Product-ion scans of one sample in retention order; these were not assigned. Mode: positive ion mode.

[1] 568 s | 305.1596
- S, over 30%: 305.158
- M, 5 to 30%: 91.057 189.100 191.012 212.242 303.145
- W, up to 5%: 123.044 134.082 158.966 190.023 247.079 261.176 271.120 303.054 303.226

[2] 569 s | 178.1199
- S, over 30%: 178.122
- M, 5 to 30%: 91.055 97.071 109.043 119.028 121.074 124.094 136.070 136.099 137.106 162.092
- W, up to 5%: 117.057

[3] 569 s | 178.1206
- S, over 30%: 178.123
- M, 5 to 30%: 86.002 92.056 119.054 135.926 137.105 160.081
- W, up to 5%: 95.064

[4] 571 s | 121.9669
- S, over 30%: 83.061 95.064 121.967

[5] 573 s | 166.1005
- S, over 30%: 124.088 166.098
- M, 5 to 30%: 125.082 148.087
- W, up to 5%: 84.044

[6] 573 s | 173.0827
- S, over 30%: 130.060
- M, 5 to 30%: 131.063 150.064

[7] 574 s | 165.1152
- S, over 30%: 124.088 165.112
- M, 5 to 30%: 83.061 148.087
- W, up to 5%: 148.069

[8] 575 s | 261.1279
- S, over 30%: 261.130
- M, 5 to 30%: 90.977 126.026 175.059 188.069 200.076
- W, up to 5%: 147.068 158.092 205.128 215.171

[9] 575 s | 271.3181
- S, over 30%: 230.140 271.318
- M, 5 to 30%: 83.084 114.028 124.087 132.055 132.085 132.990 135.002 136.084 148.090 149.053 184.889 204.073 213.140 213.187 225.120 229.080 245.227 254.120 269.078 269.274

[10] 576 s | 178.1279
- S, over 30%: 91.054 119.050 121.076 132.081 137.111 160.081
- M, 5 to 30%: 138.105 139.050

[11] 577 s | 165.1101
- S, over 30%: 124.087 165.112
- M, 5 to 30%: 83.061 125.067 126.072 148.087

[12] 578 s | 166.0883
- S, over 30%: 124.088
- M, 5 to 30%: 83.062 84.046 125.081 148.087
- W, up to 5%: 107.061

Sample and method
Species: Homo sapiens
Acquired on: maXis
Preparation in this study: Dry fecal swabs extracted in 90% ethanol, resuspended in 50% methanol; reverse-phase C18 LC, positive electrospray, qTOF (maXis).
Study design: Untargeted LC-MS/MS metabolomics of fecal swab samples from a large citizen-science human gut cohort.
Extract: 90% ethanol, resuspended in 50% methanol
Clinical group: unhealthy (not otherwise specified)
Material: feces
Dataset: AmericanGut3K dataset
